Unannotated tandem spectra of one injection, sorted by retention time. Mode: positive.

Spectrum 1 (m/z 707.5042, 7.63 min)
184.073 <100>
524.444 <96>
525.448 <48>
86.097 <45>
146.982 <37>
185.077 <8>
648.436 <8>
526.452 <5>
649.433 <4>
87.099 <4>
484.450 <3>
104.107 <3>
527.455 <2>
97.099 <2>

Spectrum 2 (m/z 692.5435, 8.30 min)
589.480 <100>
692.544 <40>
184.073 <39>
590.484 <35>
633.469 <16>
591.491 <12>
634.472 <8>
568.472 <7>
531.454 <2>
166.087 <2>
101.970 <2>
541.417 <2>

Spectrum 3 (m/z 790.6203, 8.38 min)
790.620 <100>
184.073 <16>
104.107 <11>
689.511 <5>
690.514 <2>
609.524 <1>
733.520 <1>
132.102 <1>
731.485 <1>
691.521 <1>
776.559 <1>
124.997 <1>
86.095 <1>
205.156 <1>

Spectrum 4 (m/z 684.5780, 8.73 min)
684.578 <100>
184.073 <21>
100.112 <2>
546.488 <1>
185.076 <1>
58.066 <1>
186.076 <1>
446.349 <1>
474.384 <1>

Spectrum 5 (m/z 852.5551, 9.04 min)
184.074 <100>
852.555 <49>
185.077 <5>
86.096 <3>

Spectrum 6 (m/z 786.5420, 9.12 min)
184.073 <100>
786.545 <26>
185.076 <8>

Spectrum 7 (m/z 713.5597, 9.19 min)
184.074 <100>
713.559 <7>
185.077 <5>

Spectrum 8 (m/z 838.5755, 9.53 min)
184.073 <100>
838.576 <44>
185.077 <10>
186.078 <3>
244.992 <2>
86.097 <2>
655.468 <2>

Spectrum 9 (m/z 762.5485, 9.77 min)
762.549 <100>
184.073 <50>
185.077 <2>

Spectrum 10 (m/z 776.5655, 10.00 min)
776.564 <100>
184.073 <94>
185.077 <6>
71.072 <3>
86.096 <2>

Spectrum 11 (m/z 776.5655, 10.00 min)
184.073 <100>
776.565 <28>
185.076 <6>
86.096 <4>
124.999 <2>

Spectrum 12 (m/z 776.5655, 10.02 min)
776.566 <100>
184.073 <49>
185.075 <3>
59.048 <1>
133.100 <1>

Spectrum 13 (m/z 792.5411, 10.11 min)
792.542 <100>
184.073 <46>
185.076 <7>
111.090 <7>
391.311 <5>
398.105 <3>
175.144 <2>
283.171 <2>
542.323 <2>
775.588 <1>
621.557 <1>
345.233 <1>

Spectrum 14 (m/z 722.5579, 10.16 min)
722.554 <100>
184.074 <15>
686.497 <5>
390.143 <2>
693.324 <1>
676.508 <1>
369.238 <1>
660.542 <1>
544.542 <1>

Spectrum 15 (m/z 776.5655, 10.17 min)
776.565 <100>
184.073 <5>
593.455 <1>
717.424 <1>
203.051 <1>
86.096 <1>
146.982 <1>
458.213 <1>
343.078 <1>
739.490 <1>
348.287 <1>

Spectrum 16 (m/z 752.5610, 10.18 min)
752.564 <100>
184.073 <8>
719.539 <6>
406.224 <3>
477.387 <3>
278.248 <3>
574.517 <3>
735.523 <2>
353.321 <2>
720.501 <2>
552.210 <2>
720.548 <2>
491.340 <2>
519.141 <1>

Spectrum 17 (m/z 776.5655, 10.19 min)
776.564 <100>
184.072 <5>
741.381 <1>
717.418 <1>
343.079 <1>
774.788 <1>
446.230 <1>
759.571 <1>

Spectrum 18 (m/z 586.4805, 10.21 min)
586.481 <100>
332.225 <1>
319.162 <1>
401.259 <1>

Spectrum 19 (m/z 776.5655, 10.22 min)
776.564 <100>
184.073 <5>
745.521 <2>
719.430 <1>
631.408 <1>
717.430 <1>
718.445 <1>

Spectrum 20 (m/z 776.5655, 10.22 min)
776.564 <100>
184.073 <17>
146.982 <6>
185.077 <4>
362.299 <4>
329.062 <3>
82.038 <3>
86.096 <3>
745.518 <2>
85.100 <2>
81.069 <2>
480.291 <2>
351.292 <2>
151.076 <2>

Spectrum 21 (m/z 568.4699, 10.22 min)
568.470 <100>
119.084 <1>
433.266 <1>
521.447 <1>
551.481 <1>
329.148 <1>

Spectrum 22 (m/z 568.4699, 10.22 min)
568.470 <100>
150.088 <38>
264.191 <24>
134.057 <22>
268.296 <21>
293.266 <19>
125.045 <19>
175.071 <17>
137.081 <15>
233.177 <15>
184.073 <12>
270.277 <9>
95.086 <8>
391.312 <6>

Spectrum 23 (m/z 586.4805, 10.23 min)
586.481 <100>
222.138 <26>
247.198 <22>
320.255 <19>
122.107 <19>
84.042 <15>
486.189 <14>
372.280 <14>
266.195 <13>
306.241 <13>
331.206 <8>
231.211 <7>

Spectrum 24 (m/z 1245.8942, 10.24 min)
1245.892 <100>
977.662 <2>
919.596 <1>
757.550 <1>
194.940 <1>

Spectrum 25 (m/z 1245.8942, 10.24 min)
1245.894 <100>
977.662 <3>
787.589 <2>
486.114 <2>
467.207 <2>
464.942 <1>
678.312 <1>
477.351 <1>
893.594 <1>
978.291 <1>
198.974 <1>
606.434 <1>
595.368 <1>
1228.862 <1>

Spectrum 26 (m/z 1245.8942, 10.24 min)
1245.892 <100>
978.659 <9>
977.648 <8>
757.557 <4>
979.663 <3>
151.071 <3>
809.550 <2>
1109.731 <2>
803.555 <2>
919.607 <2>
786.605 <2>
802.577 <1>
980.648 <1>
413.259 <1>

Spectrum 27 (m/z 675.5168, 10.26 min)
675.516 <100>
184.072 <5>
661.440 <4>
648.247 <2>
659.480 <2>
623.400 <2>
396.250 <2>
185.130 <2>
645.464 <1>
647.508 <1>
644.502 <1>
249.169 <1>
184.105 <1>

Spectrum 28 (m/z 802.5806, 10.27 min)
802.580 <100>
184.072 <19>
744.448 <2>
175.148 <1>
407.243 <1>
745.476 <1>
530.380 <1>
535.309 <1>
549.255 <1>
701.509 <1>
184.978 <1>
202.195 <1>

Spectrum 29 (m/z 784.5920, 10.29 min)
784.592 <100>
502.336 <1>
146.981 <1>
81.071 <1>
69.069 <1>
55.055 <1>
86.096 <1>
605.453 <1>
604.526 <1>
727.469 <1>

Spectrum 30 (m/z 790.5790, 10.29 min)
790.581 <100>
124.083 <2>
185.039 <1>
606.452 <1>
184.071 <1>
610.514 <1>
731.448 <1>

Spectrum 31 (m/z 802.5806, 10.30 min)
802.580 <100>
184.072 <9>
743.447 <2>
276.117 <1>
744.459 <1>
142.937 <1>
746.468 <1>
278.181 <1>

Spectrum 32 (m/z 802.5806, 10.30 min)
802.580 <100>
184.073 <27>
622.510 <3>
675.482 <3>
461.344 <3>
186.076 <3>
496.304 <2>
239.141 <2>
147.983 <2>
137.132 <2>
485.301 <2>
173.100 <2>
119.084 <2>
55.050 <2>

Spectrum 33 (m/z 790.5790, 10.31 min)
790.580 <100>
143.117 <2>
754.446 <1>
605.458 <1>
348.289 <1>
89.040 <1>
687.533 <1>
726.496 <1>
349.291 <1>
223.081 <1>
529.349 <1>
703.455 <1>

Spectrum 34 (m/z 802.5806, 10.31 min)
802.581 <100>
184.073 <57>
329.066 <5>
785.571 <5>
583.375 <4>
105.111 <4>
620.456 <4>
547.360 <4>
185.043 <4>
703.528 <4>
185.076 <3>
313.270 <3>
676.489 <3>
306.060 <3>

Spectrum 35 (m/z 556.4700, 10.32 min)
556.468 <100>
315.210 <17>
139.111 <10>
164.040 <4>
306.959 <3>

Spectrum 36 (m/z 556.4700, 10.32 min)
91.053 <100>
83.086 <89>
208.122 <61>
217.117 <40>
403.195 <35>
556.465 <34>
325.353 <29>
174.100 <26>

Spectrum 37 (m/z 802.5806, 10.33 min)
802.580 <100>
184.076 <4>
631.373 <3>
374.302 <2>
190.132 <2>
675.479 <2>
746.468 <2>
619.506 <1>
745.462 <1>
383.242 <1>
599.472 <1>
729.008 <1>
608.411 <1>
195.099 <1>

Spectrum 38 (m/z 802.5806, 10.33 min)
802.580 <100>
184.072 <24>
86.096 <8>
113.021 <3>
676.489 <3>
640.520 <3>
675.476 <3>
146.982 <2>
500.173 <2>
491.269 <2>
463.347 <2>
228.040 <2>
321.166 <2>
60.079 <2>

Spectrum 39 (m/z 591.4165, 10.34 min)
591.416 <100>
485.338 <8>
245.149 <4>
259.161 <3>
123.080 <2>
183.115 <2>
503.322 <1>
500.359 <1>
502.366 <1>
499.356 <1>
328.329 <1>
575.300 <1>
471.254 <1>

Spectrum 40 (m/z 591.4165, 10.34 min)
591.418 <100>
125.132 <82>
307.306 <57>
161.095 <54>
81.068 <40>
304.256 <34>
361.214 <30>
281.145 <28>
94.038 <27>
499.360 <26>
471.324 <22>
333.220 <13>
194.123 <12>
485.339 <11>

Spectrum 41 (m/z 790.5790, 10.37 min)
790.581 <100>
790.517 <1>

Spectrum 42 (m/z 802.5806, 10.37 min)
802.580 <100>
184.072 <8>
362.895 <1>
143.120 <1>
84.017 <1>
398.280 <1>
430.367 <1>
528.446 <1>

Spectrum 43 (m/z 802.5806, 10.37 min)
802.581 <100>
184.074 <11>
376.320 <3>
126.029 <3>
377.321 <2>
185.040 <2>
492.295 <2>
171.077 <1>
122.102 <1>
84.017 <1>
202.044 <1>
640.532 <1>
297.218 <1>
682.142 <1>

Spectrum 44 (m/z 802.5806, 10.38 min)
802.581 <100>
184.072 <1>
112.014 <1>

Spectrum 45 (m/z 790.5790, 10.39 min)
790.581 <100>
144.120 <1>
189.078 <1>
432.347 <1>

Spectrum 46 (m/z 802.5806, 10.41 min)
802.582 <100>
376.318 <6>
184.073 <3>
185.043 <3>
377.320 <3>
113.021 <2>
492.294 <1>
202.043 <1>
126.030 <1>
84.018 <1>
640.524 <1>
493.292 <1>
520.290 <1>
98.984 <1>

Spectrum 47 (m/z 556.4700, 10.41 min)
556.471 <100>
284.001 <14>
424.164 <4>
91.054 <3>
325.326 <2>
420.308 <2>

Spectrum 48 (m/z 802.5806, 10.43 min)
802.582 <100>
376.319 <5>
184.073 <2>
84.018 <2>
377.324 <1>
608.413 <1>
185.042 <1>
113.021 <1>
622.516 <1>
203.053 <1>
492.295 <1>
112.012 <1>
138.088 <1>
112.996 <1>

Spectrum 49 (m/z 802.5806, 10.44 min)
802.581 <100>
376.320 <2>
184.072 <1>
743.450 <1>

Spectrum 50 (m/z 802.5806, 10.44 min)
802.581 <100>
376.319 <7>
184.073 <4>
492.294 <2>
112.011 <1>
446.357 <1>
377.323 <1>
87.099 <1>
719.518 <1>
361.234 <1>
334.269 <1>
641.537 <1>
389.156 <1>
622.507 <1>

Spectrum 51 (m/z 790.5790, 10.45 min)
790.580 <100>
185.040 <1>
629.519 <1>
731.505 <1>

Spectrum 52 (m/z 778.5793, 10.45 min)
778.580 <100>
184.073 <26>
762.578 <9>
563.419 <5>
746.518 <4>
389.253 <4>
763.558 <4>
311.192 <3>
335.184 <3>
743.511 <3>
735.495 <2>
424.379 <2>
764.923 <1>
447.242 <1>

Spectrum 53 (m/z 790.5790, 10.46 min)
790.581 <100>
362.298 <1>
788.233 <1>
495.311 <1>
101.069 <1>
184.071 <1>

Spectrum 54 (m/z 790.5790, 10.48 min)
790.582 <100>
184.072 <1>

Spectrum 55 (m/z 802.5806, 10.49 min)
802.580 <100>
184.074 <16>
474.256 <3>
298.345 <2>
202.047 <2>
377.164 <1>
185.077 <1>
605.389 <1>
524.199 <1>
343.209 <1>
771.569 <1>
703.544 <1>
800.700 <1>

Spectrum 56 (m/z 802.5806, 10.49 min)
802.580 <100>
184.072 <42>
185.075 <6>
376.316 <6>
82.037 <6>
419.308 <4>
121.098 <4>
133.090 <4>
113.017 <3>
377.321 <3>
185.043 <3>
539.205 <3>
207.211 <2>
459.297 <2>

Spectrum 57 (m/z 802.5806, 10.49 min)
184.072 <100>
185.041 <76>
86.095 <72>
802.580 <60>
185.077 <54>
157.046 <49>
376.316 <35>
223.145 <31>
166.064 <30>
201.036 <27>
58.074 <21>
96.018 <21>
81.031 <20>
347.314 <19>

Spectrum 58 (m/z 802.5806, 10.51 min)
802.579 <100>
184.072 <15>
124.086 <12>
218.123 <9>
438.867 <6>
747.530 <4>
786.506 <4>
747.451 <4>
185.076 <3>

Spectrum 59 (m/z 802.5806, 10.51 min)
802.580 <100>
184.073 <93>
109.100 <11>
773.327 <8>
314.222 <7>
376.321 <6>
413.231 <6>
311.089 <5>
494.324 <5>
469.378 <5>
573.462 <4>
540.372 <4>
125.004 <4>
639.457 <3>

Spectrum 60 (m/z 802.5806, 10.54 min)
802.580 <100>
184.072 <19>
126.073 <7>
125.067 <6>
666.443 <4>
591.595 <3>
684.485 <3>
254.250 <3>
125.000 <3>
675.424 <2>
770.392 <1>
743.539 <1>
785.537 <1>
736.513 <1>

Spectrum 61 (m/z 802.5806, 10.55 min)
184.073 <100>
390.336 <44>
185.045 <42>
125.001 <39>
802.584 <32>
376.316 <30>
86.095 <28>
97.101 <23>
297.194 <20>
112.047 <17>
512.276 <17>
478.278 <15>
492.291 <13>
784.561 <12>

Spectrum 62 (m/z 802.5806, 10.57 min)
802.578 <100>
184.073 <17>
390.332 <5>
157.045 <4>
167.033 <4>
126.027 <3>
146.982 <3>
87.099 <2>
409.201 <2>
112.013 <2>
684.543 <2>
524.218 <2>
96.087 <1>
377.317 <1>

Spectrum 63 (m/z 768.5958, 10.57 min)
768.595 <100>
272.004 <5>
410.358 <3>
622.443 <3>
681.534 <3>
588.538 <3>
104.106 <2>
736.552 <2>
350.132 <2>
307.082 <2>
421.228 <2>
532.385 <2>
648.416 <2>
187.146 <2>

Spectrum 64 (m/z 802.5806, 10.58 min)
802.580 <100>
184.073 <7>
550.162 <2>
390.331 <1>
745.472 <1>
789.247 <1>
581.401 <1>
283.206 <1>
316.134 <1>
614.506 <1>
800.264 <1>

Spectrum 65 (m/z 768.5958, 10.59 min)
768.594 <100>
184.074 <8>
622.438 <8>
146.981 <5>
274.253 <4>
423.305 <3>
621.439 <3>
692.513 <2>
240.231 <2>
725.474 <2>
737.542 <2>
388.039 <2>
189.165 <2>
417.286 <1>

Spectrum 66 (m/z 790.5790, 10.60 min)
790.580 <100>
184.073 <1>
169.046 <1>
362.305 <1>

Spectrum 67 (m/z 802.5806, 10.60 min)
802.579 <100>
184.073 <17>
534.197 <3>
577.369 <2>
784.471 <2>
733.488 <1>
416.130 <1>
390.328 <1>
343.080 <1>
698.979 <1>
778.483 <1>
702.527 <1>

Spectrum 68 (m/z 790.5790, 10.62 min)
790.580 <100>
376.319 <46>
203.051 <40>
113.021 <35>
185.042 <32>
362.302 <26>
112.013 <21>
494.306 <21>
363.304 <19>
184.072 <18>
480.294 <17>
96.017 <13>
104.108 <12>
329.062 <12>

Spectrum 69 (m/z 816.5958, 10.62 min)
816.595 <100>
330.069 <2>
379.239 <2>
221.156 <2>
781.524 <2>
203.050 <2>
690.673 <2>
93.098 <1>
528.333 <1>
547.225 <1>
688.427 <1>

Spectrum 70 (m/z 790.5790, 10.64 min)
790.580 <100>
104.106 <3>
362.304 <2>
480.290 <1>
316.133 <1>
610.520 <1>
67.052 <1>
66.007 <1>
202.048 <1>
185.041 <1>
122.022 <1>
133.103 <1>
186.048 <1>
657.538 <1>

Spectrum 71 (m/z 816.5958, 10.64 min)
816.596 <100>
513.353 <3>
261.165 <1>
181.853 <1>
223.083 <1>
643.067 <1>
299.184 <1>
791.572 <1>
268.080 <1>

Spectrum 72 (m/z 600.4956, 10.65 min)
600.495 <100>
109.101 <15>
303.155 <12>
97.100 <11>
321.185 <8>
508.352 <7>
466.346 <6>
475.347 <5>
347.271 <4>
361.240 <2>
561.434 <1>
136.119 <1>

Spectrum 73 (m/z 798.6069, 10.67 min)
798.605 <100>
516.350 <7>
282.194 <4>
781.505 <3>
184.078 <3>
730.462 <3>
782.533 <3>
446.655 <2>
596.988 <2>
739.457 <1>
796.981 <1>
249.150 <1>
596.462 <1>
520.336 <1>

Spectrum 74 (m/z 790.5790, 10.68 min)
790.579 <100>
376.321 <4>
312.979 <3>
362.299 <2>
202.046 <2>
758.498 <2>
628.524 <2>
259.132 <2>
754.589 <1>
191.139 <1>
330.067 <1>
522.297 <1>
772.564 <1>
300.136 <1>

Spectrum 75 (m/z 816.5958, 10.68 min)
816.596 <100>
633.479 <5>
623.392 <5>
69.071 <4>
348.281 <3>
339.192 <3>
380.186 <3>
615.491 <2>
432.292 <2>
514.260 <2>
151.076 <2>
465.352 <2>
535.369 <2>
655.554 <1>

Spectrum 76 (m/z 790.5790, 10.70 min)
790.581 <100>
376.321 <3>
726.493 <2>
608.403 <2>
633.474 <2>
338.017 <2>
271.163 <2>
272.164 <2>
705.528 <1>
551.471 <1>
773.550 <1>

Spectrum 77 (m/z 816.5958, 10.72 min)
816.594 <100>
351.190 <7>
185.042 <6>
680.449 <3>
798.579 <2>
645.386 <2>
713.599 <2>
575.744 <1>
780.436 <1>
390.335 <1>
751.785 <1>

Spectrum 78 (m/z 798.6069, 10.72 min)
798.607 <100>
637.318 <5>
754.588 <3>
665.441 <3>
782.545 <3>
605.384 <2>
754.468 <2>
506.294 <2>
664.556 <2>
640.456 <2>
616.470 <2>
255.031 <2>
714.425 <2>
607.452 <1>

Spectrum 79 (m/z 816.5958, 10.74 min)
816.597 <100>
353.249 <3>
774.552 <2>
248.153 <2>
647.394 <2>
633.478 <2>
406.300 <1>
645.394 <1>
786.571 <1>
493.295 <1>
624.458 <1>
683.465 <1>
619.371 <1>
173.131 <1>

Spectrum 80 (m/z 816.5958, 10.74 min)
816.598 <100>
462.378 <7>
207.117 <7>
81.069 <6>
175.109 <5>
616.365 <4>
107.086 <4>
278.198 <4>
113.022 <4>
251.176 <3>
491.350 <3>
286.135 <3>
633.491 <2>
327.137 <2>

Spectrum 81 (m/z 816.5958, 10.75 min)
816.596 <100>
185.040 <48>
390.336 <31>
391.336 <28>
114.024 <25>
342.211 <22>
56.057 <20>
330.129 <20>
167.028 <19>
159.116 <17>
331.211 <17>
433.237 <15>
419.195 <14>
229.117 <14>

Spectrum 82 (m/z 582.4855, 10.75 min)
582.486 <100>
151.114 <3>
339.230 <3>
209.132 <2>
491.352 <2>
95.047 <2>
359.231 <2>
149.092 <2>
223.146 <2>
325.190 <2>
460.293 <2>
109.100 <1>
390.294 <1>
492.351 <1>

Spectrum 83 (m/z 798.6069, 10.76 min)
798.607 <100>
184.072 <3>
708.422 <2>
712.495 <1>
475.210 <1>
739.465 <1>
707.443 <1>
725.255 <1>
742.449 <1>

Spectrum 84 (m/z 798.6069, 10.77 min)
798.607 <100>
741.448 <1>
739.469 <1>
270.034 <1>
508.212 <1>
363.039 <1>
495.148 <1>
495.215 <1>
618.542 <1>

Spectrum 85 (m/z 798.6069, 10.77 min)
798.608 <100>
502.330 <2>
146.982 <2>
745.519 <2>
474.304 <2>
617.464 <2>
538.232 <2>
91.054 <2>
637.556 <1>
137.065 <1>
618.453 <1>
107.082 <1>
595.472 <1>
561.359 <1>

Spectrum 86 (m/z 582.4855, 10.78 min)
582.484 <100>
108.092 <7>
137.098 <7>
504.363 <6>
235.172 <5>
256.126 <4>
209.134 <3>
516.252 <3>
543.303 <3>
243.142 <3>
333.259 <2>
169.104 <2>
565.475 <2>
300.213 <2>

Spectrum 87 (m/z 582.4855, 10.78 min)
582.485 <100>
177.088 <59>
303.245 <47>
207.115 <36>
248.164 <32>
239.142 <30>
371.180 <30>
187.110 <29>
109.067 <29>
121.100 <29>
204.146 <25>
312.298 <24>
305.227 <24>
211.146 <24>

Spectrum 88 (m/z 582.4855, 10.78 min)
67.053 <100>
270.195 <95>
94.065 <75>
153.069 <66>
163.112 <59>
286.167 <59>
186.100 <54>
366.055 <52>
109.099 <48>
208.142 <46>
233.130 <43>
143.084 <42>
171.110 <41>
57.055 <35>

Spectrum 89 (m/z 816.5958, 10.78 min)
816.596 <100>
143.116 <2>
221.153 <2>
113.020 <2>
611.486 <2>
643.416 <2>
624.451 <2>
773.537 <1>
390.261 <1>
643.471 <1>
447.301 <1>
759.486 <1>

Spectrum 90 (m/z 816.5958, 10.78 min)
816.595 <100>
391.337 <4>
107.084 <4>
112.012 <3>
216.055 <3>
202.042 <3>
636.530 <2>
222.153 <2>
533.305 <2>
596.417 <2>
97.100 <2>
265.271 <2>
634.492 <2>
633.486 <2>

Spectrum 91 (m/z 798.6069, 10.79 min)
798.607 <100>
146.982 <3>
617.455 <2>
311.254 <2>
636.552 <1>
430.190 <1>
169.019 <1>
591.382 <1>
488.321 <1>
521.241 <1>
730.493 <1>
715.192 <1>
196.118 <1>
618.534 <1>

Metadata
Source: Tunicata
Instrument: 6545 Q-TOF LC/MS
Preparation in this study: Tunicate extracts, some SPE fractions, analysed on an Agilent 6545 Q-TOF LC/MS.
Method: Agilent 6545 Q-TOF LC/MS
Material: tunicate
Title: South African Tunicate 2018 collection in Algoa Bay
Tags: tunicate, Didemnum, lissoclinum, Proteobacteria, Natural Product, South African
